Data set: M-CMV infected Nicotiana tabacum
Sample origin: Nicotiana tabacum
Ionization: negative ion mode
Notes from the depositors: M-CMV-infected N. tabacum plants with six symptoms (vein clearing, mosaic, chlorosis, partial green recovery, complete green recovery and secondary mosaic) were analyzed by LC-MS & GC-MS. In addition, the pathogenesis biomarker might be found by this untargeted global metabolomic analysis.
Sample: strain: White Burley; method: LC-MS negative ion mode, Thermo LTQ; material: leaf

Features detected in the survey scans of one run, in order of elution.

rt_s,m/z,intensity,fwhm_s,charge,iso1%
139,343.1,6.6e2,7,-,-
140,96.2,2.0e3,7,-,-
140,295.8,1.1e3,4,-,-
140,424.1,7.0e2,3,-,-
140,711.6,6.4e2,5,-,-
140,279.1,3.7e3,2,1,24
140,307.2,2.4e3,2,-,-
140,250.9,1.7e3,11,-,-
140,491.3,8.5e2,3,-,-
140,629.2,7.6e2,2,-,-
140,363.2,6.3e2,7,-,-
141,265.1,4.0e3,2,1,22
141,160.3,2.1e3,5,-,-
141,479.2,1.9e3,2,-,-
141,417.3,1.3e3,2,-,-
141,462.2,9.3e2,3,-,-
141,530.1,7.7e2,2,-,-
141,481.5,6.4e2,3,-,-
141,244.2,6.2e2,8,-,-
141,111.1,2.5e3,13,-,-
141,513.2,1.5e3,13,-,-
141,418.3,9.2e2,3,-,-
141,605.1,8.6e2,4,-,-
142,551.3,1.1e3,2,-,-
142,314.8,8.4e2,3,-,-
142,548.1,2.2e3,3,-,-
142,564.4,8.5e2,4,-,-
142,589.0,7.8e2,3,-,-
142,561.6,6.5e2,3,-,-
143,321.2,1.1e3,7,-,-
143,356.3,2.1e3,3,1,28
144,390.1,5.2e3,2,1,25
144,737.0,4.3e3,3,1,29
144,431.1,1.8e3,2,-,-
144,349.3,1.5e3,6,-,-
144,430.2,1.3e3,4,-,-
144,414.0,1.3e3,2,-,-
144,471.0,1.1e3,3,-,-
144,406.2,1.1e3,2,-,-
144,467.2,8.6e2,4,-,-
144,828.4,6.3e2,2,1,48
144,222.2,2.0e3,3,-,-
144,323.0,1.2e3,2,-,-
144,404.3,1.2e3,7,-,-
144,415.0,7.7e2,3,-,-
145,236.2,1.1e3,3,-,-
145,333.2,9.2e2,2,-,-
145,216.3,7.1e2,4,-,-
145,322.2,6.5e2,9,-,-
145,508.7,6.2e2,9,1,48
146,400.2,7.3e2,3,-,-
146,236.7,2.9e3,21,-,-
146,258.6,9.5e2,15,-,-
147,386.2,1.3e3,7,-,-
147,486.2,1.0e3,2,1,52
147,419.1,8.9e2,2,-,-
147,317.4,8.4e2,18,-,-
147,433.2,8.3e2,4,-,-
147,282.4,6.8e2,6,-,-
147,611.0,6.2e2,6,-,-
147,819.2,4.4e3,1,1,59
147,408.8,1.7e3,2,-,-
147,387.2,1.1e3,2,-,-
147,437.1,8.2e2,9,-,-
147,714.3,7.8e2,3,-,-
147,285.0,6.4e2,3,-,-
148,818.7,2.4e3,2,-,-
148,344.2,1.2e3,2,-,-
148,298.1,1.2e3,2,-,-
148,239.0,8.6e2,7,-,-
148,450.9,7.4e2,2,-,-
148,581.4,6.8e2,3,-,-
148,367.1,2.6e3,2,-,-
149,533.2,1.4e3,2,1,48
149,514.4,1.3e3,2,-,-
149,509.3,1.2e3,2,-,-
149,361.1,7.8e2,2,-,-
149,295.2,7.3e2,5,-,-
149,251.2,7.1e2,8,-,-
149,153.0,5.1e3,2,-,-
149,436.1,1.7e3,9,-,-
149,397.2,1.3e3,2,-,-
149,537.3,6.5e2,5,-,-
150,206.8,2.0e3,9,-,-
150,438.1,7.3e2,4,-,-
150,485.0,6.2e2,2,-,-
150,349.1,2.6e3,2,-,-
150,417.4,2.0e3,2,1,35
150,315.0,9.1e2,10,-,-
150,406.3,6.2e2,4,-,-
151,586.6,9.2e2,3,-,-
151,430.0,8.8e2,2,-,-
151,744.1,8.5e2,3,-,-
151,402.8,8.2e2,4,-,-
151,373.1,7.2e2,8,-,-
151,535.3,6.9e2,4,-,-
151,236.9,2.0e3,7,-,-
151,681.8,7.8e2,6,-,-
151,389.0,7.7e2,10,-,-
151,554.3,7.7e2,2,-,-
152,521.2,3.6e3,2,1,42
152,416.1,8.8e2,3,-,-
152,278.3,6.8e2,16,-,-
152,356.1,1.8e3,2,-,-
152,353.9,1.6e3,2,-,-
152,706.5,8.7e2,6,-,-
152,316.8,8.4e2,3,-,-
152,452.2,6.4e2,6,-,-
153,132.2,5.1e3,21,-,-
153,621.9,1.4e3,4,1,24
153,317.3,1.1e3,9,-,-
153,272.9,6.7e2,9,-,-
153,344.3,1.4e3,2,-,-
153,567.3,1.1e3,2,-,-
154,361.2,1.4e3,2,-,-
154,432.0,7.0e2,4,-,-
154,550.9,6.9e2,2,-,-
154,714.3,2.4e3,2,1,33
154,236.2,1.7e3,3,-,-
154,365.3,1.3e3,2,-,-
154,357.2,1.1e3,3,-,-
154,285.2,1.0e3,3,-,-
155,206.2,1.1e3,2,-,-
155,400.7,8.0e2,5,-,-
155,160.2,2.5e3,4,-,-
155,86.2,1.8e3,35,-,-
155,499.4,1.2e3,3,1,31
155,400.9,8.5e2,8,-,-
155,430.2,7.5e2,5,-,-
155,222.0,7.2e2,5,-,-
155,244.1,6.9e2,11,-,-
155,288.3,6.8e2,3,-,-
155,402.3,6.3e2,6,-,-
155,332.2,6.2e2,4,-,-
156,219.1,2.2e3,2,-,-
156,254.3,1.7e3,9,-,-
156,403.4,1.4e3,3,-,-
156,232.1,1.1e3,7,-,-
156,291.1,9.9e2,3,-,-
156,233.1,9.5e2,15,-,-
156,499.2,8.8e2,3,-,-
156,545.8,7.0e2,5,-,-
156,479.0,6.3e2,4,-,-
156,403.1,1.9e3,4,1,44
156,405.2,1.8e3,2,-,-
156,228.2,1.2e3,15,-,-
156,419.5,8.7e2,3,-,-
156,515.0,8.2e2,4,-,-
157,331.1,6.9e2,11,-,-
157,297.1,1.2e3,23,-,-
157,567.2,1.0e3,4,-,-
157,385.0,6.8e2,6,-,-
158,473.1,1.5e3,2,1,40
158,299.2,1.3e3,2,-,-
158,437.1,6.3e2,4,-,-
158,425.9,6.3e2,6,-,-
158,371.2,3.7e3,2,1,29
158,342.2,2.5e3,2,1,22
158,472.5,7.4e2,4,-,-
158,370.3,7.2e2,8,-,-
158,566.5,6.4e2,4,-,-
159,354.7,5.1e3,1,-,-
159,523.1,8.8e2,3,-,-
159,356.1,7.0e2,4,-,-
159,191.0,2.7e3,4,-,-
159,311.2,2.2e3,2,-,-
159,354.1,1.4e3,2,-,-
159,788.2,1.3e3,3,-,-
159,409.1,1.1e3,3,1,37
159,435.2,9.8e2,6,-,-
159,463.3,7.7e2,3,-,-
159,539.2,6.7e2,9,-,-
160,526.1,1.7e3,2,1,47
160,335.1,8.5e2,5,-,-
160,258.3,8.1e2,11,-,-
160,365.2,1.4e3,2,-,-
160,272.7,7.9e2,5,-,-
161,467.3,2.3e3,2,-,-
161,481.2,1.6e3,5,-,-
161,354.3,9.7e2,2,-,-
161,373.0,7.8e2,9,-,-
161,431.2,2.9e3,1,1,27
161,341.0,1.8e3,2,-,-
161,222.2,1.3e3,6,-,-
161,359.0,1.1e3,3,-,-
162,516.9,1.6e3,8,1,51
162,407.2,8.2e2,5,-,-
162,465.2,6.9e2,3,-,-
162,235.1,5.5e3,2,-,-
162,619.0,1.9e3,2,1,51
162,236.2,1.6e3,6,-,-
162,517.1,1.2e3,8,-,-
162,266.9,1.1e3,6,-,-
162,417.1,9.4e2,5,-,-
162,278.5,9.3e2,4,-,-
162,434.3,6.7e2,6,-,-
162,662.4,6.6e2,3,-,-
162,366.4,6.5e2,1,-,-
163,415.1,2.0e3,2,-,-
163,250.4,1.8e3,8,-,-
163,271.1,1.4e3,2,-,-
163,836.4,8.2e2,2,-,-
163,706.2,6.7e2,11,-,-
163,482.2,6.4e2,9,-,-
164,178.3,2.3e3,3,-,-
164,345.2,1.1e3,3,-,-
164,475.3,1.0e3,4,1,46
164,495.3,9.7e2,2,1,50
164,111.1,2.2e3,6,-,-
164,937.2,1.7e3,1,-,-
164,314.6,8.2e2,4,-,-
164,661.4,7.5e2,8,-,-
165,320.1,5.4e3,3,-,-
165,321.1,2.2e3,2,-,-
165,341.1,1.5e3,3,-,-
165,259.0,7.3e2,10,-,-
165,677.6,6.3e2,3,1,59
165,175.1,4.4e3,2,-,-
165,471.1,2.1e3,2,-,-
165,359.0,1.0e3,2,-,-
165,424.5,6.8e2,2,-,-
165,818.5,6.7e2,3,-,-
165,447.2,6.2e2,3,-,-
166,160.2,1.2e3,8,-,-
166,295.1,8.8e2,9,-,-
166,586.4,8.3e2,3,-,-
166,500.6,6.4e2,7,-,-
167,132.2,5.3e3,5,-,-
167,670.3,4.0e3,2,1,33
167,683.2,3.1e3,3,-,-
167,347.1,3.0e3,3,1,25
167,367.2,3.0e3,3,1,30
167,303.1,2.5e3,2,1,22
167,264.2,9.2e2,5,-,-
167,266.5,6.8e2,10,-,-
167,401.0,6.6e2,5,-,-
167,146.0,5.7e3,45,-,-
167,472.3,5.7e3,2,1,25
167,441.1,1.1e3,3,-,-
167,405.1,1.0e3,4,-,-
168,549.2,1.5e3,4,1,54
168,258.7,9.5e2,10,-,-
168,319.6,8.3e2,8,-,-
168,485.5,6.3e2,4,-,-
168,357.0,8.4e2,4,-,-
168,539.2,7.6e2,3,-,-
168,462.4,7.0e2,11,-,-
168,350.3,6.9e2,13,-,-
169,697.1,4.7e3,2,1,26
169,460.4,6.4e2,6,-,-
169,515.1,2.2e3,2,1,25
169,467.3,8.0e2,2,-,-
169,758.6,6.7e2,4,-,-
169,535.1,6.5e2,3,-,-
170,236.1,1.0e3,4,-,-
170,203.0,4.6e3,2,-,-
170,425.3,8.7e2,5,-,-
170,417.0,6.5e2,5,-,-
170,369.0,6.4e2,6,-,-
171,389.2,1.5e3,3,-,-
171,537.1,1.2e3,2,1,55
171,281.2,8.2e2,36,-,-
171,317.0,6.7e2,4,-,-
171,338.9,6.5e2,6,-,-
171,507.3,1.1e3,2,-,-
171,263.0,1.0e3,4,-,-
171,220.2,9.1e2,5,-,-
171,508.3,7.8e2,3,-,-
171,390.2,6.9e2,8,-,-
171,315.0,6.6e2,5,-,-
172,303.1,4.7e3,2,-,-
172,206.1,1.2e3,2,-,-
172,413.1,1.2e3,3,-,-
172,273.1,8.2e2,2,-,-
172,248.2,7.3e2,2,-,-
172,435.3,7.0e2,5,-,-
172,592.4,7.0e2,5,-,-
172,372.3,6.7e2,9,-,-
172,325.0,6.2e2,5,-,-
172,701.4,5.1e3,2,-,-
172,703.5,1.0e3,2,-,-
172,495.2,7.5e2,1,-,-
172,500.1,6.9e2,5,-,-
172,745.5,6.9e2,4,-,-
173,670.4,1.1e3,3,1,56
173,334.0,1.0e3,4,-,-
173,837.3,8.8e2,5,-,-
173,519.3,8.4e2,3,-,-
173,858.4,7.3e2,5,-,-
173,409.0,1.9e3,3,1,21
173,838.0,1.9e3,1,-,-
173,818.3,1.6e3,2,-,-
173,418.3,1.5e3,2,-,-
173,405.2,1.1e3,3,1,36
173,278.4,6.3e2,8,-,-
174,431.1,2.8e3,3,-,-
174,371.2,7.9e2,10,-,-
174,515.3,7.0e2,5,-,-
174,579.3,6.7e2,3,-,-
174,430.7,2.7e3,4,-,-
174,893.5,2.5e3,2,1,59
174,228.9,2.2e3,6,-,-
174,247.0,1.6e3,6,-,-
174,299.2,1.3e3,2,-,-
174,450.1,7.7e2,4,-,-
174,446.2,7.3e2,2,-,-
174,470.5,6.9e2,4,-,-
175,709.3,9.2e2,3,-,-
175,333.0,8.0e2,3,-,-
175,379.4,2.8e3,2,1,27
175,329.2,1.3e3,3,-,-
175,494.9,7.4e2,2,-,-
175,343.5,7.2e2,4,-,-
175,385.2,3.4e3,4,-,-
175,403.1,3.0e3,2,-,-
175,824.2,1.9e3,2,1,35
175,839.1,1.1e3,3,-,-
175,378.6,9.9e2,3,-,-
175,939.4,8.5e2,1,-,-
175,842.0,8.3e2,4,-,-
175,496.3,7.9e2,6,-,-
175,383.2,7.3e2,7,-,-
176,234.0,5.5e3,2,-,-
176,236.1,5.3e3,2,-,-
176,261.0,4.5e3,3,-,-
176,284.1,4.2e3,3,1,19
176,600.2,3.7e3,2,-,-
176,293.2,3.7e3,2,1,12
176,819.0,3.5e3,4,1,46
176,261.9,3.3e3,2,-,-
176,855.1,2.9e3,2,1,62
176,437.0,2.7e3,2,-,-
176,640.1,2.6e3,2,1,35
176,439.1,2.0e3,3,-,-
176,453.1,1.9e3,2,1,31
176,842.9,1.5e3,2,-,-
176,624.3,1.3e3,2,-,-
176,491.0,1.2e3,2,-,-
176,343.1,1.1e3,3,-,-
176,263.0,1.1e3,2,-,-
176,258.1,1.1e3,3,-,-
176,642.1,1.1e3,2,-,-
176,693.3,1.1e3,4,-,-
176,305.2,9.0e2,4,-,-
176,871.3,9.0e2,3,-,-
176,602.2,8.0e2,2,-,-
176,843.4,8.0e2,5,1,75
176,373.4,7.6e2,4,-,-
176,175.2,2.7e3,2,-,-
176,451.0,1.5e3,1,-,-
176,384.1,1.4e3,4,-,-
176,438.1,1.4e3,3,-,-
176,859.2,1.3e3,1,-,-
176,257.2,1.2e3,2,-,-
176,496.8,1.2e3,3,1,52
176,272.2,1.1e3,8,-,-
176,359.6,1.1e3,2,-,-
177,259.2,2.8e3,4,-,-
177,312.6,1.7e3,3,-,-
177,216.1,1.3e3,2,-,-
177,322.2,1.0e3,2,-,-
177,455.2,8.0e2,4,-,-
177,313.0,1.4e3,3,-,-
177,347.2,1.0e3,3,-,-
178,350.7,5.0e3,2,-,-
178,724.3,3.8e3,2,1,31
178,314.9,9.9e2,4,-,-
178,939.1,6.7e2,2,-,-
178,464.2,6.6e2,4,-,-
178,746.2,1.3e3,2,-,-
178,437.4,7.1e2,4,-,-
178,467.2,7.1e2,9,-,-
179,132.2,3.2e3,23,-,-
179,197.1,1.5e3,12,-,-
179,414.4,1.1e3,2,-,-
179,551.3,7.7e2,3,-,-
179,142.1,1.7e3,8,-,-
179,178.3,1.5e3,8,-,-
179,377.0,8.2e2,3,-,-
179,744.3,7.9e2,2,-,-
179,303.2,7.8e2,4,-,-
179,518.6,7.4e2,3,-,-
179,479.3,6.9e2,4,-,-
179,519.2,6.6e2,5,-,-
180,855.3,2.2e3,3,-,-
180,429.1,1.2e3,2,-,-
180,427.2,9.3e2,4,-,-
180,236.1,8.3e2,7,-,-
180,461.3,8.1e2,2,-,-
180,366.2,4.1e3,2,1,25
180,893.4,2.1e3,2,1,36
180,593.3,1.3e3,3,1,57
180,317.5,9.3e2,5,-,-
180,316.3,6.8e2,8,-,-
180,342.9,6.5e2,3,-,-
181,331.2,5.5e3,2,1,19
181,403.1,1.3e3,3,-,-
181,353.1,8.8e2,2,-,-
181,514.1,6.6e2,1,-,-
181,559.3,6.5e2,2,-,-
